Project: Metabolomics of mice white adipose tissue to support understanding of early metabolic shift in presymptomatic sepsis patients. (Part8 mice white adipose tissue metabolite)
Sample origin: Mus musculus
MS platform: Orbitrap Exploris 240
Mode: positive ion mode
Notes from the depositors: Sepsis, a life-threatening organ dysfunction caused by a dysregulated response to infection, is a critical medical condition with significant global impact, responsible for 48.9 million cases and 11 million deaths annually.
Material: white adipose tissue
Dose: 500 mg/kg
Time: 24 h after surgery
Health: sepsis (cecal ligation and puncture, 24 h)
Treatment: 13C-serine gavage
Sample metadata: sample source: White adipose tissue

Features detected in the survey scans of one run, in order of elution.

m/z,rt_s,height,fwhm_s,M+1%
258.074,348,6.8e5,3,-
282.143,348,5.6e5,3,-
269.159,348,4.4e5,5,13
476.290,348,4.2e5,3,-
598.308,348,4.0e5,3,-
401.239,348,3.9e5,2,-
499.984,348,2.7e5,3,-
352.187,348,2.4e5,3,-
415.737,348,2.4e5,3,-
474.238,348,2.2e5,2,-
665.029,348,2.0e5,3,-
449.782,348,2.0e5,3,-
265.195,348,1.5e5,3,-
399.208,348,1.5e5,3,-
485.251,348,1.4e5,3,-
320.127,348,1.4e5,3,-
246.114,348,1.4e5,3,-
500.653,348,1.3e5,3,-
393.225,348,1.3e5,4,-
379.198,349,7.6e5,3,22
120.081,349,4.9e5,6,-
393.253,349,4.9e5,3,39
591.299,349,3.4e5,3,68
333.156,349,2.4e5,3,-
371.716,349,1.9e5,3,-
259.105,349,1.8e5,3,-
115.075,349,1.6e5,4,-
384.115,349,1.5e5,3,-
331.198,349,1.4e5,4,-
179.070,349,8.6e5,3,-
517.275,349,7.0e5,3,52
228.121,349,3.5e5,2,-
136.076,349,2.7e5,3,-
526.262,349,2.5e5,3,52
104.053,349,2.0e5,3,-
436.219,349,1.7e5,3,-
542.672,349,1.5e5,2,-
350.173,349,1.5e5,3,-
137.060,349,1.4e5,3,-
221.170,350,1.3e6,3,22
569.084,350,7.6e5,3,-
265.122,350,6.0e5,3,-
568.834,350,5.7e5,3,76
758.109,350,4.0e5,3,113
196.170,350,3.5e5,4,-
288.192,350,3.3e5,5,-
404.193,350,2.7e5,3,-
193.138,350,2.6e5,3,-
419.240,350,2.4e5,3,-
569.585,350,2.2e5,3,-
234.177,350,2.0e5,3,-
657.358,350,1.8e5,3,-
467.348,350,1.6e5,3,-
430.278,350,1.3e5,3,-
189.123,351,1.1e6,3,-
316.170,351,4.4e5,3,29
143.118,351,3.5e5,3,-
254.094,351,2.7e5,3,-
181.072,351,2.1e5,2,-
211.105,351,1.6e5,3,-
372.215,351,1.4e5,4,-
613.032,351,1.4e5,3,-
568.809,351,6.9e5,3,57
247.129,351,4.4e5,3,-
345.213,351,3.9e5,3,-
373.256,351,2.9e5,3,-
559.284,351,1.9e5,3,-
300.155,351,1.9e5,3,-
379.542,351,1.6e5,3,79
581.266,351,1.4e5,3,-
104.071,351,1.3e5,3,-
225.121,352,1.2e6,3,9
157.133,352,6.1e5,3,-
299.190,352,4.5e5,3,-
320.164,352,3.5e5,3,-
185.128,352,3.4e5,3,-
501.272,352,3.0e5,3,48
406.260,352,1.8e5,3,-
624.305,352,1.5e5,4,58
416.287,352,1.4e5,3,-
303.064,352,1.3e5,3,-
235.111,353,1.2e6,3,-
401.287,353,5.1e5,3,20
389.701,353,4.8e5,3,34
145.086,353,4.5e5,3,-
405.159,353,4.2e5,3,-
87.044,353,3.3e5,3,-
274.176,353,1.9e5,3,-
127.075,353,1.7e5,5,-
133.049,353,1.6e5,3,-
83.085,353,1.4e5,3,-
659.823,353,1.0e6,3,67
609.643,353,7.1e5,3,88
300.217,353,7.1e5,3,-
255.132,353,6.2e5,3,-
306.145,353,3.2e5,3,-
312.192,353,2.7e5,3,-
436.743,353,2.6e5,3,-
215.139,353,2.2e5,3,-
502.298,353,2.2e5,3,-
